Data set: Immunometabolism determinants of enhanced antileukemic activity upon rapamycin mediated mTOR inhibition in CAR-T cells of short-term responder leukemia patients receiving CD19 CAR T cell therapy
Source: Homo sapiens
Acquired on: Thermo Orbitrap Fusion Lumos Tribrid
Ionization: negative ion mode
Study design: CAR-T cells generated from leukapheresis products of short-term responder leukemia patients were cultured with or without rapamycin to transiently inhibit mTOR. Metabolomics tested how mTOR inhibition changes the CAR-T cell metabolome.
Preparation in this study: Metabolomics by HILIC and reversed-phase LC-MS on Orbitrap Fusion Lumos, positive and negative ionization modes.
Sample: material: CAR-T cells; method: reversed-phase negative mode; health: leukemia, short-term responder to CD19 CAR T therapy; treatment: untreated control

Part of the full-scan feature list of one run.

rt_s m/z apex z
69 328.757 5.5e6 -
69 208.845 5.5e6 -
69 328.804 5.0e6 -
69 352.783 5.0e6 -
69 444.674 4.8e6 -
69 468.700 4.7e6 -
69 410.742 4.4e6 -
69 234.869 4.4e6 -
69 272.795 4.2e6 -
69 560.591 4.2e6 -
69 384.718 4.2e6 -
69 442.677 3.8e6 -
69 350.786 3.8e6 -
69 386.763 3.8e6 -
69 526.659 3.8e6 -
69 386.715 3.7e6 -
69 390.757 3.6e6 -
69 332.798 3.5e6 -
69 212.839 3.5e6 -
69 324.763 3.5e6 -
69 470.697 3.4e6 -
69 562.588 3.3e6 -
69 528.656 3.3e6 -
69 294.825 3.2e6 -
69 292.828 3.2e6 -
69 412.739 3.1e6 -
69 408.745 2.8e6 -
69 353.009 2.7e6 -
69 470.923 2.5e6 -
69 410.968 2.4e6 -
69 354.780 2.3e6 -
69 330.754 2.2e6 -
69 412.965 2.2e6 -
69 586.615 2.1e6 -
69 466.703 2.1e6 -
69 388.712 2.0e6 -
69 468.926 1.9e6 -
69 355.006 1.9e6 -
69 284.775 1.9e6 -
69 382.721 1.8e6 -
69 530.653 1.7e6 -
69 528.882 1.7e6 -
69 588.612 1.6e6 -
69 472.742 1.6e6 -
69 392.753 1.5e6 -
69 286.772 1.5e6 -
69 504.676 1.5e6 -
69 506.673 1.3e6 -
69 446.719 1.3e6 -
69 530.700 1.3e6 -
69 282.778 1.2e6 -
69 414.784 1.2e6 -
69 472.694 1.2e6 -
69 404.734 1.2e6 -
69 484.673 1.2e6 -
69 342.734 1.2e6 -
69 532.923 1.1e6 -
69 346.775 1.1e6 -
69 472.920 1.1e6 -
69 470.745 1.0e6 -
69 530.878 1.0e6 -
69 530.926 1.0e6 -
69 508.719 1.0e6 -
69 412.787 1.0e6 -
69 448.715 9.8e5 -
69 588.659 9.7e5 -
69 590.656 9.3e5 -
69 532.697 8.8e5 -
69 414.736 8.6e5 -
69 344.778 8.6e5 -
69 296.822 8.5e5 -
69 590.882 8.3e5 -
69 274.792 8.1e5 -
69 414.962 7.8e5 -
69 212.887 7.1e6 -
69 270.845 6.2e6 -
69 214.884 4.8e6 -
69 415.009 2.7e6 -
69 390.804 2.1e6 -
69 274.840 1.9e6 -
69 392.802 1.9e6 -
69 472.967 1.5e6 -
69 450.760 1.3e6 -
69 448.763 1.2e6 -
69 181.966 9.9e5 -
69 474.965 9.8e5 -
69 417.006 9.5e5 -
69 108.902 9.1e5 -
69 216.881 7.9e5 -
70 154.928 2.4e7 -
70 237.091 2.0e7 1
70 357.050 3.6e6 1
70 332.846 3.3e6 -
70 124.007 2.6e6 -
70 334.843 2.1e6 -
70 136.918 1.9e6 -
70 145.062 9.7e5 -
70 225.987 8.3e5 -
70 160.842 6.1e6 1
70 274.887 4.7e6 -
70 164.836 1.8e6 -
70 276.884 1.6e6 -
70 204.004 1.4e6 -
70 335.069 1.2e6 -
70 256.877 9.5e5 -
70 477.009 8.6e5 -
70 452.805 7.9e5 -
71 134.895 3.2e7 -
71 215.033 1.5e7 1
71 136.892 1.1e7 -
71 132.947 1.1e7 -
71 146.046 7.0e6 1
71 257.811 3.8e6 1
71 394.846 2.4e6 -
71 217.048 1.6e6 1
71 132.901 1.6e6 -
71 261.805 1.3e6 -
71 266.005 1.1e6 -
71 286.060 9.5e5 1
72 176.936 5.8e6 -
72 135.895 3.8e6 1
72 198.918 3.5e6 -
72 221.835 1.8e6 -
72 223.832 1.1e6 -
72 216.929 9.0e6 -
72 194.947 8.9e6 -
72 336.888 4.3e6 -
72 242.080 1.3e6 1
72 292.073 7.9e5 1
73 314.906 2.9e6 -
73 456.847 1.6e6 -
73 434.865 1.3e6 -
76 153.869 4.7e6 -
76 155.866 3.3e6 -
76 162.839 3.0e6 -
76 172.843 2.6e6 -
76 174.840 2.6e6 -
76 176.837 9.2e5 -
76 209.809 1.5e6 -
76 425.082 9.4e5 1
76 211.806 7.9e5 -
77 207.812 1.1e6 -
78 179.842 1.1e6 -
79 162.840 2.9e6 -
79 198.808 1.4e6 -
79 196.812 9.8e5 -
80 197.808 6.2e7 -
80 195.812 4.9e7 -
80 199.805 3.0e7 1
80 193.817 2.8e6 -
83 177.845 1.2e6 -
85 196.895 9.7e5 -
89 133.014 1.7e6 1
89 565.048 1.1e6 1
92 205.840 4.0e6 1
92 209.834 1.2e6 -
92 558.065 1.0e6 1
92 215.869 1.4e6 -
92 217.866 9.6e5 -
94 134.895 2.1e6 -
94 606.075 2.0e6 1
94 284.964 1.3e6 1
94 116.929 7.1e6 -
94 117.929 8.5e5 -
97 323.029 7.1e6 1
98 346.056 3.0e7 1
98 404.015 1.8e6 1
98 414.044 1.5e6 1
98 444.033 9.0e5 1
98 466.015 8.9e5 1
98 693.119 7.8e5 1
99 235.926 2.6e6 1
99 225.897 1.3e6 1
99 445.981 9.2e5 1
101 286.175 3.4e6 1
101 124.122 2.3e6 1
101 306.077 2.1e6 1
101 167.021 8.7e5 1
101 196.143 7.8e5 1
102 231.968 4.4e6 1
102 201.038 4.1e6 1
102 213.889 2.9e6 1
102 243.968 2.5e6 1
102 362.051 2.3e6 1
102 146.983 1.6e6 1
102 157.012 1.4e6 1
102 347.040 1.3e6 1
102 208.983 1.0e6 1
102 157.863 9.7e5 -
102 125.873 8.1e5 -
103 255.822 1.0e6 -
103 257.819 9.4e5 -
103 233.947 8.3e5 -
106 283.933 2.2e6 1
106 253.004 8.1e5 1
107 195.045 8.8e7 1
107 413.079 5.3e6 1
107 293.962 4.6e6 -
107 444.009 4.1e6 1
107 114.028 1.9e6 1
107 465.991 1.6e6 1
107 113.021 1.6e6 -
107 188.980 1.4e6 -
107 435.061 1.2e6 1
107 194.039 2.6e6 -
107 294.970 9.7e5 1
108 191.020 3.4e6 1
112 112.985 1.8e8 1
112 226.979 1.2e7 1
114 248.960 4.7e6 1
114 507.876 1.3e6 1
114 538.874 8.0e5 1
114 351.844 1.7e6 1
114 384.935 1.2e6 1
114 429.860 8.7e5 1
117 128.035 1.3e7 -
117 273.827 2.5e6 1
119 128.035 1.8e7 1
119 185.994 7.7e5 1
120 196.023 1.0e6 1
120 288.877 9.9e5 1
124 215.869 1.2e6 -
125 611.145 1.6e6 1
125 225.897 1.0e6 1
126 235.926 3.3e6 1
126 205.840 2.1e6 1
126 198.936 1.0e6 1
126 207.931 9.3e5 1
126 217.866 7.8e5 -
130 122.047 2.0e6 -
130 265.967 1.7e6 1
132 197.808 5.1e6 -
132 195.811 4.1e6 -
133 265.078 7.9e6 1
133 281.886 5.2e6 1
133 296.008 4.2e6 -
133 245.909 2.4e6 1
133 285.880 1.5e6 1
133 220.970 1.1e6 1
133 287.060 9.4e5 1
133 440.042 7.9e5 1
133 121.044 7.1e7 1
134 120.039 1.3e6 -
134 199.805 2.4e6 -
136 117.019 9.9e5 1
141 205.840 1.6e6 1
142 215.869 1.0e6 1
144 225.897 8.4e5 -
148 207.931 9.5e5 -
151 235.926 3.3e6 -
187 267.073 8.3e5 1
275 116.929 1.4e6 -
301 112.986 2.0e6 -
316 716.233 1.1e6 1
316 431.081 9.1e5 1
317 165.075 4.6e6 1
317 233.063 1.7e6 1
317 319.013 1.1e6 1
317 430.075 9.5e5 -
317 596.157 8.0e5 1
322 112.986 2.2e6 -
393 116.929 9.6e5 -
393 112.986 2.0e6 -
398 112.986 2.0e6 -
403 116.929 9.4e5 -
405 112.986 2.1e6 -
411 112.986 2.0e6 -
416 116.929 9.0e5 -
418 112.986 2.0e6 -
445 327.128 8.9e5 1
454 112.986 2.0e6 -
494 112.986 2.0e6 -
502 112.986 2.1e6 -
512 112.986 2.1e6 -
517 198.936 2.5e6 -
517 112.986 2.2e6 -
524 180.974 8.9e5 1
539 218.103 9.8e5 1
541 112.986 2.2e6 -
541 190.929 7.8e5 -
546 174.956 9.2e5 -
547 151.070 1.3e6 -
551 259.003 9.1e5 -
552 173.053 8.5e6 -
552 347.113 3.4e6 -
552 365.076 2.2e6 1
552 219.058 1.1e6 -
552 387.058 8.4e5 -
553 151.070 2.1e8 1
553 150.068 9.6e6 -
553 106.078 7.7e6 -
553 325.131 4.7e6 -
553 356.061 4.2e6 1
553 341.096 1.2e6 -
553 530.120 9.5e5 1
554 369.095 1.1e6 -
555 295.993 1.0e6 1
560 198.936 1.9e6 1
561 112.986 2.2e6 -
564 112.986 2.2e6 -
577 112.986 2.3e6 -
577 116.929 8.2e5 -
578 190.928 7.9e5 -
586 116.929 8.3e5 -
587 112.986 2.3e6 -
590 116.929 8.5e5 -
591 112.986 2.3e6 -
592 116.929 8.4e5 -
595 116.929 9.5e5 -
600 112.986 2.3e6 -
600 116.929 1.0e6 -
603 178.051 1.2e6 1
606 116.929 1.0e6 -
618 112.986 2.5e6 -
618 116.929 1.2e6 -
623 112.986 2.6e6 -
626 116.929 1.3e6 -
626 112.986 2.6e6 -
631 112.986 2.7e6 -
638 235.926 2.8e6 -
640 173.082 1.9e6 1
640 193.070 1.1e6 1
642 112.986 3.3e6 -
652 116.929 1.8e6 -
658 171.066 3.8e6 1
658 127.076 8.9e5 1
664 116.929 1.8e6 -
670 187.098 5.0e6 1
672 112.986 3.2e6 -
672 116.929 1.8e6 -
678 112.986 3.3e6 -
679 116.929 2.0e6 -
681 227.093 1.0e6 1
684 174.956 1.0e6 -
684 214.145 8.4e5 1
687 353.049 3.8e6 1
693 116.929 2.2e6 -
693 228.994 9.0e5 -
694 112.986 3.7e6 -
696 112.986 3.5e6 -
698 201.113 3.5e6 1
699 116.929 2.4e6 -
700 112.986 3.3e6 -
703 112.986 3.3e6 -
707 241.011 8.8e5 1
707 116.929 2.6e6 -
707 299.186 8.4e5 1
709 228.160 3.4e6 1
712 112.986 3.2e6 -
712 116.929 2.7e6 -
715 112.986 3.4e6 -
715 116.929 2.9e6 -
719 228.991 1.2e6 -
720 112.986 3.6e6 -
720 259.001 1.4e6 1
721 180.990 7.9e5 -
723 215.129 3.6e6 1
723 116.929 3.0e6 -
725 247.001 1.4e6 1
726 112.986 3.5e6 -
727 116.929 3.4e6 -
732 116.929 3.6e6 -
733 242.176 9.1e6 1
736 116.929 3.6e6 -
737 112.986 3.9e6 -
739 279.007 1.9e6 1
741 274.995 8.1e5 -
743 116.929 3.9e6 -
745 223.000 1.2e6 -
746 116.929 4.5e6 -
746 246.981 1.5e6 -
746 229.144 2.4e6 1
746 192.989 1.2e6 -
746 273.017 1.1e6 -
747 276.991 1.2e6 -
747 303.218 8.7e5 1
749 281.176 1.0e6 1
750 218.988 1.0e6 -
750 264.991 3.2e6 1
751 112.986 4.2e6 -
751 238.995 1.0e6 -
751 220.984 8.0e5 -
754 296.998 2.3e6 1
757 305.023 1.1e6 -
758 186.999 8.2e5 -
759 303.007 8.3e5 -
760 116.929 5.2e6 -
760 278.988 1.2e6 -
762 207.103 9.0e5 -
763 265.148 3.2e6 -
763 329.004 9.7e5 -
763 229.009 8.4e5 -
764 214.994 8.4e5 -
767 116.929 5.5e6 -
767 240.991 2.5e6 -
767 291.007 2.0e6 1
767 193.087 1.8e6 1
767 243.160 2.4e6 1
767 283.001 1.3e6 -
768 285.207 2.9e6 1
